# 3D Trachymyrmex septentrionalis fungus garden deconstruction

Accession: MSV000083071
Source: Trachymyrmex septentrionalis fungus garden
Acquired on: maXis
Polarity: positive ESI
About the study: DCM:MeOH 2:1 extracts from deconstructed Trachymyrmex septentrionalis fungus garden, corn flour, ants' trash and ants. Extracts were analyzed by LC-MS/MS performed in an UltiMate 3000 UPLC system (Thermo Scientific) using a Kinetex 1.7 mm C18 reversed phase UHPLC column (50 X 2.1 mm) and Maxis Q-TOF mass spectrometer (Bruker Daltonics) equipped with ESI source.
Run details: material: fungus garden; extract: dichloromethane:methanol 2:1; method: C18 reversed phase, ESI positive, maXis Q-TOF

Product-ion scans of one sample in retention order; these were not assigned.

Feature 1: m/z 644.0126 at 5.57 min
m/z (Th)  rel_int %
===================
335.219   100
331.187   83
332.192   49
333.197   26
336.227   19
334.207   12
644.014   10
602.033   8
289.006   6
331.147   6
303.195   6
582.001   5
363.208   4
186.107   4
97.100    4
146.004   3
364.211   3
347.129   3
622.022   3
499.131   3

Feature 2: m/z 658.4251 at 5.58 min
m/z (Th)  rel_int %
===================
230.097   100
186.107   63
365.161   45
331.186   41
578.415   39
185.100   38
366.168   33
127.034   31
347.150   27
353.170   22
579.421   16
615.433   14
367.178   13
231.094   12
329.145   12
348.157   12
614.441   12
368.184   11
563.393   9
232.087   8
335.220   8
596.425   7
187.096   7
560.401   7
602.031   6
520.323   6
188.099   6
217.069   6
337.270   6
370.181   6
325.175   5
369.125   5
256.077   5
332.199   5
245.079   5
580.429   5

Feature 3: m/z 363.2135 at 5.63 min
m/z (Th)  rel_int %
===================
363.212   100
331.190   15
145.051   8
149.063   8
202.102   7
106.069   6
324.220   6
144.048   5
340.219   5
193.141   5
184.129   4
261.152   4
261.098   4

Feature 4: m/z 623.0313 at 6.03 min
m/z (Th)  rel_int %
===================
540.006   100
623.032   98
477.989   40
558.016   35
475.991   21
393.970   19
455.987   19
413.977   13
415.972   13
541.009   12
331.953   10
351.961   9
457.982   6
395.967   6
289.943   5
559.021   5
290.929   5
373.963   4
291.936   4
269.938   4
353.956   4
287.947   4
478.991   4
329.959   4

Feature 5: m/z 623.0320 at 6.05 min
m/z (Th)  rel_int %
===================
540.005   100
623.032   93
477.989   42
558.015   34
393.970   24
475.993   23
415.972   18
455.988   17
413.975   15
331.954   13
541.010   11
351.960   9
289.943   7
457.984   7
395.966   6
373.962   5
290.930   5
269.937   5
559.018   5
291.939   4
478.982   4
353.955   4
287.946   4
333.947   4
311.948   4
125.994   4
329.958   3

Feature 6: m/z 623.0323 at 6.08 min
m/z (Th)  rel_int %
===================
623.032   100
540.006   99
477.989   42
558.018   33
475.992   22
393.971   21
455.987   20
415.972   15
413.980   14
541.009   13
331.953   13
289.944   7
351.960   7
457.983   7
287.949   6
353.955   6
478.984   6
329.956   5
204.975   4
373.967   4
395.968   4
291.940   4
290.929   4
333.950   4
311.947   4
559.019   4
269.936   4

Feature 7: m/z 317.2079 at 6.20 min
m/z (Th)  rel_int %
===================
317.207   100
260.060   14
123.074   8
121.088   8
165.107   8
202.104   7
109.110   7
105.070   6
117.074   6
122.110   6
240.067   6
133.104   6
145.058   6
183.105   6
231.091   6
292.187   5
301.088   5
228.929   5
256.127   5
293.112   5
154.019   5
213.074   5
300.096   5

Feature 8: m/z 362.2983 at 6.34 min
m/z (Th)  rel_int %
===================
340.320   100
283.263   96
102.094   51
302.199   46
341.326   27
284.266   21
123.119   17
202.108   15
284.185   14
124.122   10
103.094   9
300.288   9
140.143   6
303.203   6
145.049   5
261.149   4
269.146   4
184.174   4
336.333   3
340.274   3
109.103   3

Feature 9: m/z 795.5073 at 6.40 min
m/z (Th)  rel_int %
===================
795.509   100
497.286   2
340.185   2
322.278   1
339.189   1
191.070   1
375.180   1
729.445   1
160.939   1
498.290   1
628.274   1
610.810   1
513.172   1
281.149   1
415.667   1
228.224   1
439.277   1
239.008   1
258.092   1
465.285   1
239.114   1
465.145   1
685.425   1
281.237   1
340.214   1
385.242   1
712.978   1
730.443   1

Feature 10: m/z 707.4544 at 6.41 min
m/z (Th)  rel_int %
===================
707.454   100
649.449   4
539.263   3
428.178   1
650.471   1
129.068   1

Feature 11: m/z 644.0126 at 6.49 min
m/z (Th)  rel_int %
===================
319.225   100
351.156   34
320.227   13
349.163   11
644.014   11
347.221   9
341.213   9
350.171   9
348.284   7
365.177   6
260.049   6
211.112   6
336.198   6
140.071   5
163.010   5
347.148   5
140.040   5
272.940   5
326.253   5
333.147   5
369.172   5
305.239   5
337.159   5
373.673   5
479.304   5
313.217   5
288.130   5
291.205   5
329.180   5
246.138   5
281.108   5
159.119   5
491.453   4
243.063   4

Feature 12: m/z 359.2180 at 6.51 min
m/z (Th)  rel_int %
===================
359.218   100
283.263   15
324.221   5
202.104   5
193.079   4
145.055   4
102.099   4
99.050    4
293.313   3
135.112   3
137.134   3
175.113   3
203.102   3
280.242   3
145.105   3
258.191   3
311.314   2
312.146   2
331.179   2
340.338   2
353.129   2
